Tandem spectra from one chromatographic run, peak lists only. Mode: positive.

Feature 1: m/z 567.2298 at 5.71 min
> 122.0198 / 94
> 180.9980 / 113
> 207.1059 / 128
> 222.1519 / 144
> 232.0797 / 119
> 236.1433 / 106
> 238.0687 / 102
> 275.0837 / 106
> 297.1651 / 98
> 323.8762 / 94
> 337.1022 / 134
> 338.7796 / 93
> 345.0836 / 98
> 445.1694 / 104
> 470.0694 / 140
> 509.2703 / 999
> 510.2805 / 202
> 511.2845 / 157

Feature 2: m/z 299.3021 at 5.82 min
> 81.0547 / 73
> 96.1337 / 58
> 105.0569 / 67
> 109.0909 / 75
> 128.0505 / 68
> 147.1090 / 65
> 159.0685 / 58
> 178.0097 / 74
> 203.0832 / 77
> 218.9781 / 61
> 222.1016 / 61
> 232.1797 / 67
> 281.0939 / 61
> 282.2048 / 78
> 282.2737 / 999
> 282.3254 / 114
> 283.2797 / 163
> 284.2812 / 118

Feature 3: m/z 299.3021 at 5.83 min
> 98.0438 / 47
> 105.8594 / 52
> 110.0838 / 57
> 119.0723 / 58
> 119.9469 / 56
> 131.9196 / 65
> 137.0840 / 50
> 163.0904 / 50
> 168.1302 / 49
> 185.0188 / 42
> 190.2031 / 42
> 214.9784 / 48
> 224.0227 / 44
> 226.0416 / 49
> 239.1345 / 44
> 282.2741 / 999
> 283.2789 / 201
> 283.3083 / 107

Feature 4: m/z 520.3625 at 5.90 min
> 82.9307 / 86
> 86.0825 / 121
> 91.0421 / 95
> 97.0482 / 88
> 104.0952 / 357
> 124.9887 / 100
> 140.0583 / 93
> 144.0937 / 134
> 184.0651 / 623
> 185.0661 / 88
> 227.0858 / 88
> 236.1443 / 99
> 243.2126 / 92
> 269.1127 / 91
> 335.2582 / 99
> 401.2475 / 92
> 435.0984 / 86
> 520.3607 / 999

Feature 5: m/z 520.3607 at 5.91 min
> 47.0277 / 142
> 86.0777 / 105
> 104.0949 / 166
> 123.1136 / 107
> 141.0480 / 100
> 153.0068 / 107
> 180.8696 / 105
> 184.0646 / 600
> 188.9983 / 101
> 219.0074 / 119
> 244.8146 / 131
> 249.1508 / 122
> 258.1037 / 255
> 343.1278 / 140
> 363.1651 / 110
> 433.2049 / 101
> 518.3182 / 275
> 520.3602 / 999

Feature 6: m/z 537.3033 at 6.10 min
> 95.0713 / 60
> 104.0941 / 80
> 119.0777 / 59
> 120.0908 / 57
> 131.0787 / 57
> 132.0918 / 51
> 145.0889 / 55
> 160.1236 / 54
> 161.0809 / 54
> 187.1586 / 56
> 215.1342 / 50
> 221.1283 / 55
> 243.2826 / 50
> 255.2031 / 55
> 292.1190 / 53
> 297.1211 / 67
> 333.2089 / 52
> 537.3032 / 999

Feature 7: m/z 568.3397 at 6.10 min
> 104.0930 / 287
> 105.0969 / 132
> 133.0947 / 214
> 157.0319 / 136
> 184.0656 / 999
> 185.0667 / 167
> 210.1039 / 176
> 242.2825 / 179
> 246.1171 / 134
> 278.2321 / 165
> 314.2614 / 150
> 383.2763 / 134
> 491.1089 / 134
> 533.4052 / 153
> 536.2877 / 141
> 564.3633 / 139
> 565.3817 / 289
> 568.3370 / 139

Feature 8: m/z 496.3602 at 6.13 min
> 81.0530 / 155
> 107.0737 / 133
> 107.9540 / 144
> 139.1399 / 129
> 144.0927 / 591
> 149.1245 / 122
> 159.1062 / 157
> 176.1078 / 140
> 210.1555 / 131
> 233.1198 / 146
> 236.1445 / 833
> 237.1494 / 253
> 239.0269 / 122
> 240.2486 / 137
> 302.2172 / 150
> 313.2697 / 159
> 478.3482 / 260
> 496.3612 / 999

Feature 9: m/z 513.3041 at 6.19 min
> 104.0927 / 283
> 132.0909 / 177
> 141.1168 / 133
> 149.0542 / 114
> 184.0655 / 135
> 233.2171 / 143
> 239.2237 / 130
> 297.1861 / 128
> 311.1501 / 108
> 313.1099 / 126
> 313.2682 / 114
> 335.0073 / 110
> 352.2443 / 110
> 377.2715 / 143
> 392.7244 / 106
> 400.1813 / 133
> 479.1166 / 118
> 513.3016 / 999

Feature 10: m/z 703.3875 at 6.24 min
> 168.0246 / 179
> 222.1582 / 164
> 239.0793 / 144
> 266.2509 / 144
> 267.3029 / 199
> 280.1685 / 142
> 337.1101 / 171
> 342.9715 / 199
> 348.3044 / 152
> 389.2632 / 171
> 443.2555 / 149
> 445.1618 / 152
> 509.0807 / 144
> 532.3450 / 142
> 542.3200 / 149
> 640.9246 / 142
> 692.8498 / 152
> 703.3876 / 999

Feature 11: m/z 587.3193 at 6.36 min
> 91.0393 / 150
> 133.0799 / 115
> 162.1246 / 148
> 180.8914 / 173
> 244.0723 / 137
> 249.0134 / 126
> 277.2083 / 117
> 293.2037 / 108
> 313.2627 / 222
> 341.1699 / 117
> 358.8564 / 121
> 365.1082 / 135
> 375.0238 / 115
> 460.1457 / 119
> 527.3009 / 132
> 529.0615 / 117
> 584.4482 / 108
> 587.3163 / 999

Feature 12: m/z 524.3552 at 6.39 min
> 83.0702 / 87
> 98.0470 / 114
> 104.0984 / 93
> 144.0915 / 152
> 145.0957 / 89
> 147.1067 / 120
> 149.0469 / 88
> 151.0999 / 98
> 173.0862 / 121
> 173.1237 / 88
> 191.1001 / 147
> 236.1445 / 999
> 237.1484 / 213
> 268.1582 / 93
> 391.1776 / 86
> 504.3706 / 119
> 505.3763 / 147
> 522.3774 / 654

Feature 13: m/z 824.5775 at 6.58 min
> 104.0939 / 389
> 361.2096 / 88
> 417.1586 / 76
> 423.2227 / 67
> 445.2645 / 363
> 445.3325 / 77
> 446.2725 / 188
> 446.3532 / 78
> 466.9544 / 80
> 480.3439 / 67
> 482.3542 / 121
> 501.3459 / 79
> 504.3412 / 999
> 504.4026 / 73
> 505.3446 / 307
> 507.3503 / 68
> 520.3154 / 78
> 562.2939 / 71

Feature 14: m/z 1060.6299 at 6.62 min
> 104.0924 / 149
> 313.2672 / 63
> 321.2022 / 103
> 331.2878 / 68
> 343.1992 / 64
> 445.2678 / 87
> 480.3438 / 71
> 482.3578 / 999
> 482.4259 / 75
> 483.3621 / 376
> 504.3392 / 478
> 504.4148 / 65
> 505.3450 / 257
> 506.3349 / 119
> 515.3177 / 100
> 661.2180 / 65
> 713.1452 / 70
> 825.5265 / 70

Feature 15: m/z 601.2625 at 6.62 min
> 91.0430 / 98
> 119.0796 / 86
> 123.1093 / 75
> 130.1512 / 83
> 169.0903 / 75
> 270.9767 / 116
> 300.8259 / 74
> 300.9914 / 72
> 301.1389 / 504
> 302.1414 / 179
> 303.9890 / 62
> 321.1990 / 64
> 343.1851 / 81
> 445.2633 / 64
> 473.3017 / 62
> 538.2357 / 66
> 553.2349 / 63
> 601.2618 / 999

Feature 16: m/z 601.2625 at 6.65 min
> 104.0952 / 148
> 123.0299 / 127
> 157.1038 / 127
> 161.1185 / 117
> 189.0094 / 129
> 236.1525 / 150
> 237.1004 / 121
> 245.0668 / 113
> 252.9686 / 115
> 270.9868 / 158
> 273.1551 / 113
> 301.1385 / 789
> 302.1448 / 362
> 321.2023 / 253
> 323.1987 / 115
> 337.1059 / 117
> 473.2988 / 113
> 601.2601 / 999

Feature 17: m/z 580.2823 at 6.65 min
> 143.0717 / 68
> 149.1268 / 83
> 157.1013 / 65
> 165.0791 / 68
> 230.9858 / 147
> 279.2172 / 116
> 282.0011 / 67
> 297.1857 / 69
> 301.1357 / 999
> 302.1403 / 380
> 314.2678 / 67
> 342.0659 / 76
> 353.2619 / 959
> 353.3115 / 80
> 354.2639 / 135
> 354.3085 / 66
> 361.1831 / 65
> 491.3499 / 78

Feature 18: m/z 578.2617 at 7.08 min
> 95.0723 / 98
> 109.0557 / 107
> 154.9973 / 106
> 162.0384 / 91
> 164.9234 / 107
> 184.0669 / 100
> 198.0472 / 98
> 372.2235 / 999
> 372.2868 / 171
> 373.2233 / 330
> 374.2206 / 770
> 375.2242 / 593
> 390.2349 / 268
> 392.2322 / 135
> 527.3524 / 118
> 528.2292 / 91
> 547.2330 / 106
> 575.3954 / 153

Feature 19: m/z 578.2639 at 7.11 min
> 94.0670 / 164
> 96.0676 / 159
> 98.9732 / 159
> 152.9875 / 164
> 184.0673 / 200
> 185.0658 / 154
> 292.2854 / 154
> 310.3057 / 157
> 310.7541 / 287
> 355.9514 / 186
> 372.2230 / 702
> 373.2260 / 251
> 374.2222 / 999
> 390.2389 / 154
> 391.2347 / 154
> 392.2340 / 176
> 546.2504 / 227
> 575.4083 / 253

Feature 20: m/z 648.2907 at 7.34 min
> 86.0854 / 139
> 104.0947 / 557
> 149.0592 / 121
> 169.0881 / 131
> 238.2289 / 141
> 337.1112 / 131
> 373.3976 / 129
> 401.2682 / 135
> 421.3234 / 111
> 473.3011 / 935
> 474.3015 / 571
> 475.2990 / 219
> 522.3212 / 135
> 532.3043 / 141
> 532.3726 / 999
> 533.3742 / 456
> 584.3191 / 109
> 630.3356 / 113

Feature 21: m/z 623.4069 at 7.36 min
> 150.0487 / 92
> 259.1306 / 179
> 295.1654 / 184
> 312.1667 / 136
> 319.1719 / 78
> 332.1902 / 76
> 347.1778 / 91
> 347.2037 / 70
> 467.2819 / 109
> 473.2945 / 321
> 474.3067 / 195
> 531.3455 / 103
> 532.3708 / 180
> 534.3976 / 75
> 550.3390 / 104
> 552.2687 / 73
> 605.3970 / 190
> 623.4072 / 999

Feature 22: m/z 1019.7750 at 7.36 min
> 104.0928 / 308
> 382.9963 / 98
> 417.2203 / 89
> 421.1764 / 94
> 449.7877 / 104
> 473.3027 / 265
> 474.2969 / 149
> 510.3921 / 999
> 510.4627 / 111
> 511.3952 / 227
> 512.3925 / 136
> 512.4731 / 104
> 532.3724 / 434
> 533.3790 / 128
> 548.3627 / 94
> 590.3505 / 93
> 961.7110 / 94
> 1019.7799 / 217

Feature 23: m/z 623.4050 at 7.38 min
> 99.9229 / 253
> 104.0933 / 253
> 111.0328 / 327
> 129.0469 / 253
> 196.9740 / 291
> 239.1130 / 315
> 269.9385 / 237
> 283.1653 / 389
> 347.1921 / 338
> 394.3608 / 237
> 474.3083 / 315
> 481.3860 / 268
> 532.3625 / 358
> 533.3658 / 354
> 549.3288 / 257
> 607.4047 / 245
> 621.3852 / 404
> 623.4050 / 999

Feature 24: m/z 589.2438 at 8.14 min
> 213.1343 / 116
> 220.1300 / 92
> 230.9758 / 108
> 344.8587 / 111
> 386.6926 / 101
> 413.0074 / 92
> 460.2220 / 103
> 471.2212 / 94
> 484.2177 / 96
> 485.2332 / 132
> 488.2665 / 110
> 497.2063 / 96
> 530.2267 / 154
> 531.2397 / 277
> 533.2436 / 188
> 533.6203 / 94
> 587.2316 / 197
> 589.2433 / 999

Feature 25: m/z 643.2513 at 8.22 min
> 71.8873 / 142
> 105.0590 / 101
> 118.0751 / 122
> 137.0862 / 112
> 137.1182 / 124
> 145.0386 / 129
> 151.0070 / 103
> 155.1325 / 134
> 156.0963 / 98
> 181.0811 / 108
> 219.1342 / 101
> 261.1598 / 119
> 280.2582 / 119
> 500.4909 / 125
> 518.4900 / 124
> 557.2072 / 103
> 587.4236 / 370
> 643.2487 / 999

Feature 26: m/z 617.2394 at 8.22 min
> 303.1855 / 189
> 337.0956 / 194
> 498.1989 / 286
> 526.1981 / 178
> 529.1821 / 213
> 533.2441 / 340
> 542.2358 / 400
> 543.1997 / 742
> 544.1992 / 845
> 545.1870 / 230
> 545.2152 / 192
> 558.2140 / 238
> 558.2422 / 294
> 559.2220 / 230
> 561.2498 / 448
> 561.4075 / 178
> 593.2751 / 254
> 617.2385 / 999

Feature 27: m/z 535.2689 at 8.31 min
> 80.9420 / 74
> 147.9372 / 73
> 213.1109 / 74
> 299.3004 / 99
> 434.2168 / 81
> 434.2535 / 172
> 435.2457 / 113
> 447.2178 / 90
> 449.2513 / 78
> 461.2300 / 87
> 462.2342 / 74
> 463.2891 / 103
> 507.2722 / 217
> 507.3200 / 105
> 508.2849 / 155
> 517.2653 / 97
> 533.2550 / 112
> 535.2668 / 999

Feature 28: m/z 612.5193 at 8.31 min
> 85.0125 / 311
> 95.0714 / 120
> 144.0963 / 110
> 177.1553 / 122
> 226.0234 / 117
> 257.2388 / 105
> 273.1583 / 105
> 292.8051 / 101
> 297.1999 / 428
> 298.2048 / 144
> 323.1003 / 107
> 327.2237 / 459
> 328.2275 / 316
> 491.2444 / 117
> 609.2009 / 125
> 609.2672 / 110
> 610.2323 / 135
> 612.5146 / 999

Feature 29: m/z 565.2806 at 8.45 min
> 109.0579 / 48
> 147.0786 / 57
> 159.1038 / 54
> 168.0967 / 49
> 183.1281 / 52
> 239.0946 / 52
> 283.9478 / 49
> 341.1479 / 51
> 449.0203 / 50
> 515.2391 / 54
> 534.2684 / 51
> 537.2809 / 54
> 547.2684 / 104
> 548.2811 / 60
> 550.2473 / 61
> 551.2626 / 68
> 563.2726 / 49
> 565.2796 / 999

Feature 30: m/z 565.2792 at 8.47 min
> 105.0570 / 86
> 128.0483 / 72
> 184.1167 / 85
> 205.1083 / 82
> 237.1650 / 89
> 257.0917 / 74
> 390.7098 / 84
> 396.2223 / 77
> 463.2825 / 82
> 509.2867 / 81
> 515.2448 / 100
> 522.2750 / 88
> 533.2484 / 94
> 537.2818 / 88
> 537.3281 / 87
> 547.2567 / 171
> 548.2729 / 84
> 565.2799 / 999

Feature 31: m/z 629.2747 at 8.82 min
> 121.0885 / 109
> 125.1295 / 110
> 196.8570 / 107
> 198.8536 / 107
> 254.1277 / 99
> 284.1825 / 97
> 299.0591 / 115
> 300.0572 / 137
> 303.0684 / 102
> 344.9810 / 110
> 355.0700 / 119
> 356.0762 / 127
> 429.1017 / 120
> 497.3799 / 104
> 510.2747 / 97
> 626.5331 / 139
> 627.5500 / 174
> 629.2719 / 999

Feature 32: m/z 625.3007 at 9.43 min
> 184.8861 / 100
> 463.2113 / 139
> 464.2070 / 77
> 490.2369 / 90
> 491.2068 / 332
> 492.2030 / 118
> 501.2329 / 114
> 518.2254 / 85
> 522.2622 / 128
> 551.2608 / 999
> 552.2671 / 229
> 553.2684 / 113
> 578.2549 / 187
> 579.2513 / 161
> 579.3776 / 72
> 593.2698 / 131
> 594.2755 / 130
> 625.2997 / 954

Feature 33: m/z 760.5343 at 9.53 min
> 184.0696 / 326
> 187.1015 / 176
> 210.0088 / 154
> 242.8441 / 181
> 254.8158 / 215
> 370.7393 / 284
> 382.7977 / 176
> 434.6905 / 193
> 458.0333 / 157
> 488.6544 / 323
> 493.7511 / 154
> 546.6116 / 255
> 546.6908 / 164
> 548.6180 / 193
> 549.1104 / 159
> 564.5521 / 154
> 615.4862 / 159
> 760.5339 / 999

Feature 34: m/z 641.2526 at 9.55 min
> 147.1091 / 160
> 191.0842 / 149
> 195.0896 / 142
> 244.8429 / 133
> 254.8155 / 140
> 256.8167 / 171
> 279.1543 / 162
> 407.1384 / 144
> 441.2819 / 160
> 461.2376 / 160
> 493.1809 / 133
> 581.2442 / 484
> 582.2366 / 248
> 585.6690 / 155
> 604.7473 / 133
> 606.2792 / 149
> 607.2936 / 155
> 641.2488 / 999

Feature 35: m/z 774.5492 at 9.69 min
> 159.0414 / 114
> 167.0342 / 108
> 191.0242 / 90
> 198.8594 / 93
> 254.8669 / 128
> 256.8140 / 147
> 270.8021 / 103
> 318.7745 / 103
> 372.7307 / 116
> 378.8028 / 90
> 418.1633 / 85
> 446.7536 / 93
> 450.7751 / 96
> 488.6535 / 184
> 548.6175 / 100
> 564.5859 / 125
> 726.4859 / 88
> 774.5524 / 999

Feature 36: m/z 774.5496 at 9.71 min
> 116.1049 / 29
> 203.0499 / 32
> 211.0619 / 30
> 254.8176 / 37
> 256.8142 / 35
> 258.0855 / 30
> 267.0336 / 33
> 300.8027 / 31
> 350.9441 / 33
> 372.7339 / 38
> 376.7974 / 39
> 378.8105 / 36
> 504.3830 / 34
> 550.6025 / 38
> 610.5635 / 30
> 666.3148 / 35
> 698.7657 / 30
> 774.5488 / 999

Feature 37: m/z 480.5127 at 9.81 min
> 80.9350 / 93
> 100.9051 / 107
> 124.0642 / 111
> 177.0802 / 92
> 184.8806 / 114
> 184.9648 / 87
> 200.8544 / 107
> 209.0706 / 93
> 228.2254 / 107
> 242.8409 / 87
> 253.0417 / 101
> 256.2588 / 153
> 261.1407 / 96
> 359.1690 / 117
> 383.3695 / 109
> 397.4263 / 89
> 429.8651 / 93
> 480.5118 / 999

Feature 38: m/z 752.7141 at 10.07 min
> 162.9812 / 168
> 178.1160 / 201
> 209.0733 / 165
> 256.8145 / 323
> 327.1583 / 173
> 339.0361 / 165
> 356.9758 / 165
> 374.7346 / 343
> 376.7341 / 186
> 428.6960 / 458
> 429.7366 / 163
> 430.6962 / 999
> 432.6956 / 739
> 432.7691 / 168
> 486.6544 / 366
> 487.6951 / 206
> 488.6513 / 920
> 490.6608 / 224

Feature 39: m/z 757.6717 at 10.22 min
> 166.0545 / 196
> 196.8590 / 248
> 226.0515 / 180
> 256.8145 / 505
> 374.7347 / 204
> 390.7114 / 243
> 428.7007 / 267
> 430.6998 / 410
> 432.7003 / 362
> 434.6899 / 468
> 487.6905 / 301
> 488.6540 / 571
> 489.6839 / 211
> 490.6543 / 999
> 492.6529 / 423
> 544.6057 / 177
> 546.6067 / 344
> 548.6140 / 177

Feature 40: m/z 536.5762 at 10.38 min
> 147.0551 / 207
> 149.0361 / 338
> 167.0484 / 369
> 208.8896 / 158
> 221.0828 / 194
> 225.0418 / 225
> 239.0912 / 207
> 244.0072 / 162
> 281.0439 / 391
> 282.2687 / 235
> 299.0580 / 999
> 300.0568 / 346
> 300.1014 / 213
> 301.0576 / 458
> 345.9738 / 201
> 416.0438 / 188
> 417.0293 / 199
> 536.5760 / 480

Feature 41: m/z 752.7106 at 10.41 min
> 254.8158 / 313
> 256.8176 / 373
> 369.7800 / 208
> 372.7371 / 310
> 372.8022 / 159
> 374.7326 / 189
> 376.7286 / 152
> 378.8062 / 180
> 427.7388 / 308
> 428.6978 / 296
> 429.7335 / 168
> 430.6950 / 497
> 432.6896 / 999
> 434.6957 / 271
> 483.7001 / 427
> 485.6987 / 355
> 486.6567 / 656
> 749.6631 / 156

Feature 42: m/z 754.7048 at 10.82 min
> 231.2390 / 162
> 254.8207 / 287
> 256.8163 / 384
> 314.7850 / 195
> 370.7303 / 179
> 372.7393 / 292
> 374.7345 / 229
> 430.6938 / 565
> 432.6926 / 982
> 434.6896 / 975
> 436.6910 / 186
> 485.6963 / 273
> 486.6557 / 772
> 487.6881 / 193
> 488.6525 / 999
> 541.6688 / 166
> 542.7010 / 176
> 546.6122 / 319

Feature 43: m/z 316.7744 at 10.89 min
> 121.0866 / 319
> 125.0453 / 349
> 132.8418 / 420
> 149.0530 / 999
> 154.0816 / 278
> 165.0951 / 390
> 196.0800 / 331
> 197.1951 / 349
> 198.8532 / 325
> 200.8525 / 390
> 202.0852 / 325
> 207.1611 / 313
> 213.1046 / 307
> 219.1585 / 426
> 241.0388 / 319
> 256.1152 / 396
> 273.1365 / 349
> 281.1717 / 278

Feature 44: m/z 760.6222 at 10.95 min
> 254.8174 / 234
> 258.8122 / 385
> 312.7805 / 271
> 372.7366 / 276
> 374.7318 / 271
> 376.7293 / 285
> 428.7081 / 399
> 432.6902 / 357
> 434.6877 / 243
> 436.6917 / 240
> 488.6571 / 709
> 490.6534 / 999
> 492.6504 / 544
> 494.6530 / 533
> 544.6119 / 279
> 546.6129 / 452
> 548.6079 / 938
> 550.6087 / 583

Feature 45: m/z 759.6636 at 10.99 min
> 97.0640 / 187
> 101.0610 / 181
> 254.8173 / 767
> 256.8172 / 435
> 270.7919 / 198
> 286.3010 / 181
> 372.7411 / 209
> 374.7328 / 201
> 430.6941 / 449
> 432.6985 / 324
> 434.6889 / 312
> 486.6589 / 206
> 488.6545 / 787
> 490.6508 / 455
> 544.6125 / 296
> 546.6165 / 999
> 548.6069 / 952
> 550.6066 / 296

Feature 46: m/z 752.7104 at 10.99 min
> 110.9952 / 175
> 254.8249 / 187
> 256.8167 / 351
> 318.1107 / 163
> 372.7378 / 166
> 374.7321 / 178
> 428.6991 / 310
> 430.6941 / 999
> 431.7322 / 209
> 432.6920 / 711
> 434.6859 / 295
> 437.1248 / 161
> 482.7336 / 240
> 483.7006 / 214
> 486.6594 / 257
> 488.6544 / 384
> 492.6533 / 173
> 578.5381 / 166

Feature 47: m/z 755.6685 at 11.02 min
> 254.8181 / 369
> 256.8128 / 239
> 258.8139 / 201
> 370.7382 / 250
> 372.7360 / 244
> 374.7342 / 302
> 376.7314 / 188
> 428.6972 / 290
> 429.7338 / 208
> 430.6915 / 454
> 431.7366 / 194
> 432.6885 / 364
> 434.6906 / 304
> 436.6889 / 188
> 485.6896 / 156
> 488.6509 / 999
> 544.6285 / 188
> 546.6020 / 172

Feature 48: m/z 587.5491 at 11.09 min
> 80.9298 / 117
> 124.9230 / 132
> 138.8983 / 150
> 142.9891 / 136
> 183.0399 / 119
> 196.8686 / 130
> 198.0139 / 119
> 241.1469 / 139
> 244.8376 / 143
> 258.8089 / 163
> 268.9898 / 112
> 277.1760 / 134
> 282.2728 / 123
> 400.0951 / 117
> 409.1801 / 130
> 528.4277 / 132
> 560.3436 / 114
> 587.5560 / 999

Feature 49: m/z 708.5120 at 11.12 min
> 147.0418 / 146
> 233.0715 / 118
> 254.8192 / 118
> 260.8102 / 216
> 314.7749 / 126
> 366.8272 / 132
> 409.3520 / 124
> 495.2662 / 505
> 532.4875 / 152
> 545.6549 / 144
> 551.3281 / 999
> 552.3317 / 162
> 554.3447 / 128
> 607.3920 / 793
> 608.3879 / 565
> 663.4549 / 486
> 664.4601 / 368
> 665.4574 / 246

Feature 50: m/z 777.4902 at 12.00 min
> 104.0732 / 181
> 196.8580 / 197
> 198.8537 / 270
> 232.9745 / 187
> 254.8176 / 300
> 256.8159 / 999
> 258.8110 / 274
> 318.7612 / 220
> 348.9469 / 183
> 372.7313 / 185
> 374.7316 / 311
> 430.6955 / 297
> 432.6964 / 357
> 434.6991 / 233
> 490.6614 / 359
> 548.6100 / 192
> 608.5552 / 197
> 737.5160 / 185

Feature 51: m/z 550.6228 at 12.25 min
> 80.9382 / 84
> 106.9521 / 99
> 138.9004 / 126
> 140.8989 / 79
> 168.0289 / 89
> 202.8533 / 79
> 233.0216 / 82
> 243.1003 / 92
> 245.9820 / 79
> 254.8274 / 85
> 256.8178 / 89
> 260.8187 / 95
> 298.3407 / 90
> 305.1053 / 95
> 375.2072 / 96
> 393.2156 / 79
> 436.1551 / 96
> 550.6247 / 999

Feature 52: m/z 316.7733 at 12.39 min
> 58.9583 / 275
> 80.9342 / 999
> 82.9288 / 341
> 82.9597 / 365
> 99.0306 / 329
> 157.0717 / 299
> 173.0688 / 353
> 184.8810 / 311
> 208.9355 / 353
> 213.1116 / 311
> 230.1097 / 293
> 234.2109 / 407
> 242.8998 / 341
> 256.1152 / 413
> 256.8124 / 461
> 261.1344 / 281
> 274.1387 / 323
> 315.1534 / 413

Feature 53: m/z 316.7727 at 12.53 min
> 80.9331 / 687
> 108.1007 / 662
> 138.8915 / 662
> 149.0542 / 762
> 154.9659 / 612
> 190.0305 / 649
> 197.0717 / 662
> 200.8530 / 699
> 212.1169 / 674
> 213.1315 / 812
> 214.8705 / 649
> 215.0804 / 762
> 238.0966 / 599
> 256.1137 / 812
> 257.1302 / 649
> 273.1291 / 687
> 294.8842 / 749
> 295.0753 / 999

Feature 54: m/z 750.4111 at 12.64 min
> 198.8584 / 227
> 244.1598 / 119
> 250.2012 / 125
> 256.8148 / 312
> 283.1417 / 117
> 370.7444 / 162
> 372.7379 / 392
> 374.7423 / 203
> 430.6933 / 322
> 432.6936 / 216
> 485.6965 / 180
> 696.1202 / 121
> 709.3796 / 999
> 709.5137 / 141
> 710.3853 / 653
> 711.3848 / 653
> 712.3837 / 253
> 750.4171 / 123

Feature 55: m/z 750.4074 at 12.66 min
> 256.8119 / 143
> 264.8410 / 148
> 374.7303 / 152
> 403.2066 / 186
> 427.7382 / 185
> 430.6983 / 245
> 432.6904 / 244
> 459.2989 / 148
> 478.7527 / 198
> 483.7067 / 148
> 488.6551 / 145
> 510.5586 / 162
> 709.3870 / 999
> 709.4696 / 146
> 710.3868 / 706
> 710.4563 / 213
> 711.3870 / 811
> 712.3813 / 451

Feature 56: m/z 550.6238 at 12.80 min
> 138.8943 / 126
> 140.8940 / 117
> 147.0115 / 115
> 187.1155 / 143
> 200.8465 / 119
> 218.9084 / 226
> 246.9417 / 138
> 258.8336 / 117
> 263.1402 / 124
> 267.9767 / 117
> 277.1527 / 117
> 283.2890 / 124
> 286.9477 / 119
> 298.3497 / 126
> 348.9362 / 115
> 439.2770 / 117
> 509.0057 / 124
> 550.6254 / 999

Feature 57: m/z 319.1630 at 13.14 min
> 163.1087 / 74
> 189.0703 / 74
> 197.0499 / 72
> 199.0895 / 102
> 210.0957 / 88
> 212.0998 / 86
> 213.1059 / 344
> 213.1437 / 79
> 214.1092 / 137
> 237.1112 / 191
> 238.1048 / 106
> 239.1146 / 79
> 251.1328 / 74
> 261.0977 / 71
> 262.1157 / 83
> 278.1420 / 163
> 305.1429 / 82
> 319.1647 / 999

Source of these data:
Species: Porites
Mass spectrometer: maXis
Study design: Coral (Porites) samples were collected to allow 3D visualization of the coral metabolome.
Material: coral tissue
Study: 3D Coral Metabolomics
Accession: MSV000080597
